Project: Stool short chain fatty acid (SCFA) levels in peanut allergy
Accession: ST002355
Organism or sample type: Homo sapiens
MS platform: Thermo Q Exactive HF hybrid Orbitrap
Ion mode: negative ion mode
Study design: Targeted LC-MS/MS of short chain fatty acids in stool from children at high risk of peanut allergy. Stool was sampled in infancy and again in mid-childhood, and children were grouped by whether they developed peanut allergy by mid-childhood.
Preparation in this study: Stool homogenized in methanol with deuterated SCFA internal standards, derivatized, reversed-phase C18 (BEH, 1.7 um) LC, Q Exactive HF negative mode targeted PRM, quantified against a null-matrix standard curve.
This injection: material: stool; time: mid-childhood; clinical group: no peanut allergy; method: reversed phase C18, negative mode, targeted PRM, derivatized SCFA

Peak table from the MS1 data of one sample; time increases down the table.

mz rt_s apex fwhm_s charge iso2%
225.1075 241 1.1e6 3 1 -
197.0758 241 5.5e5 3 - -
213.1042 241 4.6e5 3 - -
245.1610 241 4.1e5 3 1 -
233.1550 241 3.3e5 3 1 -
239.1233 241 3.1e5 3 - -
194.0568 241 2.4e5 3 1 -
222.0886 241 8.4e4 3 - -
208.0727 241 6.3e4 3 - -
171.0659 241 4.4e4 3 - -
188.9492 241 4.2e4 1 - -
215.0099 241 2.1e6 2 - -
178.9775 241 1.9e6 2 - -
162.0192 241 2.7e5 2 - -
171.0196 241 1.3e5 2 - -
162.8928 243 3.4e4 13 - -
246.8868 244 9.4e4 4 - -
329.8392 244 7.7e4 4 1 -
358.8421 244 6.5e4 3 - -
406.8475 244 5.2e4 4 - -
173.9258 244 3.4e5 3 - -
352.8544 244 3.2e5 26 1 -
184.9156 244 2.7e5 4 - -
261.8515 244 2.2e5 3 1 -
309.8571 244 1.8e5 6 - -
290.8544 244 1.2e5 3 1 -
377.8446 244 9.8e4 7 - -
189.9209 244 9.2e4 2 - -
163.8968 244 8.1e4 3 - -
216.8537 244 8.1e4 2 - -
355.8627 244 7.8e4 5 - -
218.8539 244 4.9e4 3 - -
264.8598 244 4.3e4 3 - -
332.8475 244 3.9e4 3 - -
174.9260 244 3.8e4 3 - -
314.8747 244 3.8e4 4 - -
207.9311 244 2.4e6 30 1 -
192.9286 244 1.1e6 9 1 41
231.9319 244 9.1e5 9 1 2
260.9168 244 4.4e5 14 1 2
203.9367 244 2.3e5 9 - -
205.9358 244 1.6e5 30 - -
227.8945 244 1.1e5 24 - -
257.8571 244 8.7e4 4 - -
324.8594 244 7.6e4 9 - -
348.8599 244 7.1e4 9 - -
196.9217 244 6.9e4 7 - -
311.8525 244 6.8e4 6 - -
416.8477 244 6.6e4 9 - -
208.9315 244 5.8e4 25 - -
323.8732 244 4.9e4 5 - -
209.9189 244 4.2e4 8 - -
232.9321 244 1.1e5 9 1 -
356.8314 244 5.4e4 19 - -
340.8603 244 5.0e4 4 - -
334.8812 244 4.7e4 6 - -
342.8558 244 4.1e4 4 - -
271.9250 244 3.5e4 9 - -
225.8974 245 3.3e5 38 - -
197.9022 245 2.3e5 11 - -
322.8874 245 1.0e5 13 - -
241.8828 245 6.9e4 48 - -
320.8649 245 5.1e4 9 - -
221.9029 245 4.7e4 10 - -
339.9127 245 4.6e4 9 - -
224.9215 245 4.0e4 27 - -
367.9072 245 3.9e4 11 - -
299.9197 245 2.4e5 10 - -
179.9359 245 1.6e5 19 - -
420.8422 245 1.2e5 30 - -
187.8733 245 7.7e4 14 - -
330.8999 245 7.0e4 16 - -
199.8995 245 6.0e4 11 - -
390.8753 245 5.5e4 12 - -
229.9374 245 5.3e4 7 - -
182.8997 245 4.8e4 9 - -
392.8471 245 4.4e4 12 - -
445.8323 245 4.4e4 8 - -
350.8590 245 4.3e4 19 - -
379.8402 245 3.7e4 7 - -
209.9352 245 3.6e4 21 - -
186.9337 245 3.5e4 6 - -
215.8685 245 3.2e5 16 - -
217.8656 245 2.2e5 16 - -
328.9044 245 1.8e5 14 - -
262.9122 245 1.8e5 14 1 -
215.0098 245 1.3e5 2 - -
239.9032 245 1.2e5 75 - -
247.9241 245 8.2e4 25 - -
343.9067 245 8.0e4 32 - -
187.9415 245 6.8e4 9 - -
235.9444 245 6.4e4 61 - -
291.8843 245 5.8e4 34 - -
396.8919 245 5.5e4 19 - -
181.9315 245 5.0e4 19 - -
488.8297 245 5.0e4 30 - -
189.8705 245 4.8e4 13 - -
324.8829 245 4.4e4 14 - -
366.8705 245 4.1e4 9 - -
333.8950 245 3.7e4 8 - -
